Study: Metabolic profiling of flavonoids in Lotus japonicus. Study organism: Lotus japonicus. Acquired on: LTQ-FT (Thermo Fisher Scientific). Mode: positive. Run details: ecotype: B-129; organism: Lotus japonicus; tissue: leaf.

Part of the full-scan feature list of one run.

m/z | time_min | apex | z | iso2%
533.2759 | 53.53 | 4.0e4 | - | -
611.2901 | 53.53 | 2.5e4 | 1 | -
816.9630 | 53.53 | 2.3e4 | - | -
309.9992 | 53.55 | 1.0e5 | 1 | 39
842.3811 | 53.55 | 2.2e4 | - | -
609.2697 | 53.56 | 3.1e4 | - | -
378.0375 | 53.58 | 8.3e4 | - | -
376.0404 | 53.58 | 8.2e4 | - | -
672.1368 | 53.65 | 5.5e4 | - | -
531.2789 | 53.67 | 1.0e5 | 1 | 42
674.1356 | 53.67 | 7.8e4 | - | -
481.9904 | 53.67 | 5.9e4 | - | -
676.1322 | 53.67 | 3.8e4 | - | -
484.9820 | 53.67 | 3.5e4 | - | -
625.2797 | 53.67 | 2.5e4 | - | -
380.0342 | 53.67 | 2.5e4 | 1 | -
483.9881 | 53.67 | 2.5e4 | - | -
479.9924 | 53.68 | 4.0e4 | - | -
304.6446 | 53.68 | 2.3e4 | 2 | -
540.6177 | 53.70 | 2.0e4 | 3 | -
814.9670 | 53.72 | 2.6e4 | - | -
816.9749 | 53.75 | 2.2e4 | - | -
480.0055 | 53.81 | 2.9e4 | - | -
676.1308 | 53.83 | 3.5e4 | - | -
484.9805 | 53.83 | 2.8e4 | - | -
812.9939 | 53.85 | 1.1e5 | - | -
815.9949 | 53.85 | 9.1e4 | - | -
820.9824 | 53.85 | 5.2e4 | - | -
376.0393 | 53.85 | 5.1e4 | - | -
609.2682 | 53.85 | 2.7e4 | 1 | -
625.2782 | 53.85 | 2.6e4 | - | -
814.9649 | 53.85 | 2.3e4 | - | -
816.9621 | 53.85 | 2.2e4 | - | -
810.8935 | 53.85 | 2.0e4 | - | -
540.6207 | 53.91 | 2.6e4 | - | -
816.9776 | 53.91 | 2.3e4 | - | -
378.0364 | 53.92 | 4.8e4 | - | -
378.0380 | 53.94 | 8.5e4 | - | -
811.9360 | 53.94 | 4.7e4 | - | -
810.4096 | 53.94 | 3.4e4 | - | -
484.9859 | 53.94 | 3.1e4 | - | -
311.9958 | 53.96 | 3.3e4 | - | -
609.2685 | 53.96 | 3.0e4 | 1 | -
308.0018 | 53.97 | 1.1e5 | - | -
304.6419 | 53.97 | 2.1e4 | 2 | -
841.8816 | 53.97 | 2.1e4 | - | -
376.0408 | 53.99 | 7.9e4 | - | -
820.9982 | 54.01 | 4.6e4 | - | -
304.6436 | 54.01 | 2.1e4 | 2 | -
481.9894 | 54.03 | 4.7e4 | - | -
308.0028 | 54.04 | 1.2e5 | - | -
311.9967 | 54.04 | 3.9e4 | 1 | 10
813.9990 | 54.04 | 3.6e4 | - | -
484.9809 | 54.04 | 3.5e4 | 1 | -
817.9907 | 54.06 | 8.3e4 | - | -
810.3874 | 54.06 | 2.4e4 | 2 | -
816.9580 | 54.06 | 2.1e4 | - | -
818.0019 | 54.07 | 9.6e4 | - | -
841.3790 | 54.07 | 3.3e4 | 1 | -
625.2788 | 54.07 | 2.5e4 | 1 | -
380.0349 | 54.07 | 2.4e4 | - | -
483.9868 | 54.07 | 2.3e4 | - | -
812.9946 | 54.09 | 1.2e5 | - | -
531.2780 | 54.09 | 9.6e4 | 1 | 42
674.1340 | 54.09 | 7.4e4 | 1 | 48
672.1367 | 54.09 | 5.5e4 | 1 | -
609.2727 | 54.09 | 3.1e4 | - | -
611.2905 | 54.09 | 2.9e4 | - | -
1101.6992 | 54.11 | 6.7e4 | 1 | -
922.9202 | 54.11 | 2.1e4 | 1 | -
309.9995 | 54.16 | 1.2e5 | - | -
820.9992 | 54.16 | 4.8e4 | - | -
484.9861 | 54.16 | 3.1e4 | - | -
380.0371 | 54.16 | 2.1e4 | - | -
816.9597 | 54.19 | 2.3e4 | - | -
676.1301 | 54.23 | 3.6e4 | - | -
533.2752 | 54.23 | 3.3e4 | - | -
611.2889 | 54.23 | 2.7e4 | - | -
812.9930 | 54.25 | 1.2e5 | - | -
1101.7001 | 54.25 | 8.0e4 | 1 | 25
531.2771 | 54.25 | 7.8e4 | - | -
674.1324 | 54.25 | 7.0e4 | - | -
672.1351 | 54.25 | 5.0e4 | - | -
810.8925 | 54.25 | 2.3e4 | - | -
308.0026 | 54.28 | 9.3e4 | - | -
821.0092 | 54.36 | 4.1e4 | - | -
811.9469 | 54.36 | 3.8e4 | - | -
540.6250 | 54.36 | 3.1e4 | 3 | -
480.0000 | 54.36 | 2.9e4 | - | -
531.2859 | 54.38 | 8.4e4 | - | -
308.0023 | 54.40 | 1.1e5 | 1 | 102
311.9965 | 54.41 | 3.9e4 | - | -
841.8830 | 54.41 | 2.3e4 | 2 | -
1103.7084 | 54.46 | 2.0e4 | - | -
1123.6833 | 54.46 | 2.0e4 | 1 | -
308.0015 | 54.48 | 9.6e4 | - | -
378.0366 | 54.48 | 6.0e4 | - | -
376.0393 | 54.48 | 5.9e4 | - | -
531.2783 | 54.50 | 9.0e4 | 1 | -
674.1352 | 54.50 | 7.6e4 | 1 | 50
